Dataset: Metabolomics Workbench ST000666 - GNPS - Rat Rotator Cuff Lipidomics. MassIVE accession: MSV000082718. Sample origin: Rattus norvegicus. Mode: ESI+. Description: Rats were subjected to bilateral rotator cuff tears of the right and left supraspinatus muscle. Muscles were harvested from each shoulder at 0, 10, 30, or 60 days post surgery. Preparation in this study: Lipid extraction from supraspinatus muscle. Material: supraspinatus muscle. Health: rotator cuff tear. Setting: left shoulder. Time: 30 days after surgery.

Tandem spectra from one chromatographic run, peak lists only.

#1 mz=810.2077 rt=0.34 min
557.164,2|616.177,75|634.176,3|679.174,22|766.250,3|810.211,100

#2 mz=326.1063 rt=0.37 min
112.896,9|170.092,13|180.110,4|180.974,6|185.963,7|192.014,10|197.134,4|202.964,5|204.125,14|224.102,9|229.135,7|229.154,36|241.070,10|241.130,100|244.076,13|262.926,15|263.013,6|263.077,7|263.113,54|263.140,9|265.951,4|326.109,5

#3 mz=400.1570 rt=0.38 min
136.939,74|137.943,24|185.960,11|192.015,17|201.935,37|203.930,31|203.975,11|207.987,13|218.943,39|219.943,23|224.104,13|229.156,47|241.095,12|241.130,79|244.078,25|262.922,12|263.109,100|301.911,25|301.948,46|317.924,33|318.046,26|326.158,86

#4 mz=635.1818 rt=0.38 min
192.013,10|201.934,15|203.933,19|207.988,14|218.942,29|219.947,23|229.156,19|234.919,11|241.130,31|263.111,24|301.949,20|317.923,26|318.046,11|326.118,11|326.161,33|340.123,9|399.926,19|400.151,11|500.161,11|558.154,12|573.190,24|635.186,100

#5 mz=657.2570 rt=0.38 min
166.951,18|201.931,13|218.941,15|219.944,15|234.917,13|241.129,16|263.116,14|292.873,15|296.893,13|301.948,13|317.923,19|326.162,41|362.904,15|394.900,13|500.153,22|536.816,13|558.158,14|558.863,20|573.179,15|635.184,100|635.410,26|657.262,13

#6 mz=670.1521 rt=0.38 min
166.951,21|218.945,27|234.916,49|292.875,55|293.879,22|294.871,32|296.871,21|308.848,25|316.922,32|317.921,26|332.896,23|375.846,20|394.907,21|558.858,23|571.830,25|573.178,25|618.193,20|635.191,100|635.259,26|656.832,21|656.867,33|657.324,34

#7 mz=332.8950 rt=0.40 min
136.940,100|234.917,98|332.895,21

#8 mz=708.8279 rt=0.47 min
176.875,53|218.941,40|234.915,78|316.921,100|317.042,53|332.895,79|341.007,28|356.852,34|414.895,27|415.020,28|438.990,73|498.888,26|512.790,58|512.874,57|514.871,46|536.964,28|596.991,29|632.164,39|634.812,39|694.401,27|694.925,31|694.977,53

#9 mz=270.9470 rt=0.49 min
59.063,1|112.896,3|131.039,2|159.115,1|165.127,1|170.029,2|170.117,2|172.908,2|175.148,2|195.115,1|196.870,3|211.169,2|212.844,5|226.183,2|230.037,1|230.080,1|243.209,2|253.145,2|253.181,2|254.147,1|254.177,2|270.948,100

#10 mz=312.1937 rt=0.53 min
59.063,11|137.058,4|149.024,7|165.054,11|179.137,4|194.118,3|201.931,3|203.109,3|214.178,10|221.115,9|239.147,7|252.117,4|252.184,7|252.206,6|266.151,100|268.159,4|294.214,7|295.193,12|303.049,44|303.150,17|303.208,14|312.193,84

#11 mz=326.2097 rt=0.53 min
59.063,1|163.114,1|165.056,1|221.118,2|239.128,1|252.165,1|252.201,1|266.153,15|266.205,2|271.102,2|284.154,1|291.202,1|295.154,1|303.052,3|303.135,2|303.174,1|312.102,1|312.128,1|312.156,3|312.194,19|312.336,1|326.210,100

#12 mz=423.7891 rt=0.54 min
160.900,3|263.090,3|266.150,6|267.134,5|281.106,6|303.054,3|312.192,9|326.159,4|326.210,79|364.113,4|369.173,6|385.969,3|387.012,21|387.060,8|387.105,8|387.129,4|387.181,100|387.254,5|387.304,3
